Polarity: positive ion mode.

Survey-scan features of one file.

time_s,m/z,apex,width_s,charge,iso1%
326,130.012,1.7e1,4,-,-
326,112.962,1.2e1,4,-,-
326,775.149,2.7e1,3,-,-
326,860.112,1.3e1,5,-,-
327,111.989,2.4e1,3,-,-
327,115.970,1.8e1,3,-,-
327,159.965,1.2e1,4,-,-
328,771.174,3.5e1,6,-,-
328,685.117,2.0e1,3,-,-
328,112.018,1.9e1,5,-,-
329,186.957,3.8e1,25,-,-
329,141.962,3.8e1,16,-,-
329,158.002,3.5e1,10,-,-
330,130.971,5.9e1,19,-,-
330,773.176,2.6e1,5,-,-
331,331.069,7.5e1,4,-,-
331,963.200,4.8e1,3,-,-
331,771.159,4.4e1,5,-,-
331,130.009,1.8e1,4,-,-
331,775.132,1.7e1,5,-,-
332,755.199,7.0e1,3,-,-
332,671.149,5.6e1,2,1,47
332,714.151,5.4e1,3,-,-
332,760.171,3.2e1,4,-,-
332,761.136,2.8e1,5,-,-
333,715.135,5.8e1,3,-,-
333,115.968,1.7e1,4,-,-
334,835.202,5.4e1,4,-,-
334,112.021,2.1e1,7,-,-
334,557.131,3.6e1,2,-,-
334,717.166,1.3e1,4,-,-
335,158.005,3.1e1,7,-,-
337,110.021,1.9e1,7,-,-
338,112.018,2.0e1,4,-,-
338,491.092,1.8e1,4,-,-
338,721.194,1.7e1,4,-,-
338,401.136,1.2e1,5,-,-
339,130.009,1.4e1,4,-,-
339,154.993,1.9e1,3,-,-
340,743.213,2.1e1,5,-,-
